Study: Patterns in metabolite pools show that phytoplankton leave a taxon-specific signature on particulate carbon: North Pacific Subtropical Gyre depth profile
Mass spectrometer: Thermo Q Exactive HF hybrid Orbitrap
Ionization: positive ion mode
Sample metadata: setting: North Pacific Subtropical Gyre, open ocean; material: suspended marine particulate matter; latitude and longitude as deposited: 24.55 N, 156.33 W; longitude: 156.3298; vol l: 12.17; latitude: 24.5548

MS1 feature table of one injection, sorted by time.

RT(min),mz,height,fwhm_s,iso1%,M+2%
3.87,141.959,3.8e5,3,-,-
3.87,182.033,3.0e5,11,11,37
3.87,167.999,2.7e5,3,-,-
3.87,138.996,2.6e5,3,-,-
3.87,141.984,1.5e5,3,-,-
3.87,111.969,1.3e5,8,-,-
3.87,186.981,1.3e5,2,-,-
3.87,185.965,1.2e5,2,-,-
3.87,170.961,1.2e5,3,-,-
3.87,115.964,1.2e5,3,-,-
3.87,141.007,9.2e4,9,-,-
3.87,211.988,8.5e4,2,-,-
3.87,99.513,7.7e4,3,-,-
3.87,126.972,7.4e4,8,-,-
3.87,131.930,6.5e4,5,-,-
3.87,109.524,6.2e4,11,-,-
3.87,244.958,6.2e4,2,-,-
3.87,225.991,5.0e4,17,-,-
3.87,173.957,4.9e4,2,-,-
3.87,123.046,4.9e4,13,-,-
3.87,90.009,4.2e4,10,-,-
3.87,181.072,9.9e4,13,-,-
3.87,111.522,9.3e4,3,-,-
3.87,142.052,9.0e4,11,-,-
3.88,216.096,9.5e4,13,-,-
3.90,170.118,9.2e4,4,-,-
3.90,188.128,7.7e4,4,-,-
3.91,183.078,9.5e4,4,-,-
3.91,111.081,4.6e4,2,-,-
3.92,141.047,5.3e5,1,-,-
3.92,214.986,5.7e4,7,-,-
3.92,173.959,5.0e4,9,-,-
3.92,175.535,4.8e4,7,-,-
3.92,146.060,1.9e5,3,-,-
3.92,171.102,4.9e4,3,-,-
3.93,186.956,1.4e5,254,-,-
3.93,111.522,9.3e4,3,-,-
3.93,395.727,5.6e4,4,-,-
3.93,376.203,5.7e4,2,-,-
3.94,152.017,1.1e5,4,-,-
3.94,131.071,4.7e4,4,-,-
3.94,173.117,4.4e4,6,-,-
3.94,196.126,4.2e4,16,-,-
3.95,172.133,8.6e4,8,-,-
3.95,180.575,7.2e4,4,-,-
3.95,132.102,5.4e4,18,-,-
3.95,227.164,5.2e4,7,-,-
3.96,171.101,4.6e4,2,-,-
3.96,111.021,5.7e5,3,-,-
3.96,217.155,9.9e4,4,-,-
3.97,350.218,4.1e5,3,16,-
3.97,224.012,5.7e5,1,-,-
3.97,180.990,3.7e5,2,-,-
3.97,287.149,2.7e5,3,16,-
3.97,183.986,1.4e5,1,-,-
3.97,327.142,1.3e5,3,-,-
3.97,226.012,1.2e5,1,-,-
3.97,215.983,1.2e5,1,-,-
3.97,197.020,5.8e4,23,-,-
3.97,198.018,5.2e4,5,-,-
3.97,117.960,4.7e4,2,-,-
3.98,322.186,8.4e4,3,-,-
3.98,290.160,5.8e4,3,-,-
3.98,229.107,5.0e4,3,-,-
3.98,211.097,4.4e4,12,-,-
3.99,126.055,6.4e4,14,-,-
3.99,144.066,5.1e4,10,-,-
3.99,214.115,4.7e4,16,-,-
4.00,188.564,1.2e5,45,-,-
4.00,503.770,8.4e4,2,46,-
4.00,158.003,7.4e4,311,-,-
4.01,342.153,5.9e5,3,17,-
4.01,365.229,8.3e4,3,-,-
4.01,129.128,5.0e4,9,-,-
4.01,111.021,6.4e5,2,-,-
4.02,151.098,7.5e4,54,-,-
4.02,111.521,5.0e4,4,-,-
4.02,171.102,4.7e4,3,-,-
4.04,200.991,6.2e4,7,-,-
4.04,404.563,4.9e4,2,-,-
4.04,171.102,4.6e4,5,-,-
4.06,216.096,8.3e4,8,-,-
4.06,142.052,4.5e4,7,-,-
4.06,110.072,1.8e5,121,-,-
4.06,111.522,7.8e4,3,-,-
4.06,180.575,4.3e4,3,-,-
4.07,158.962,4.3e5,264,-,-
4.07,287.149,2.2e5,5,-,-
4.08,350.218,2.3e5,4,20,-
4.09,327.142,6.7e4,4,-,-
4.10,322.186,5.6e4,5,-,-
4.12,141.047,4.3e5,2,-,-
4.13,343.137,1.9e5,3,-,-
4.13,476.307,7.8e4,2,-,-
4.13,338.181,7.1e4,3,-,-
4.13,366.213,6.8e4,3,-,-
4.13,321.155,4.7e4,3,-,-
4.14,279.171,1.3e5,4,-,-
4.16,216.096,8.9e4,14,-,-
4.17,197.048,7.0e4,2,-,-
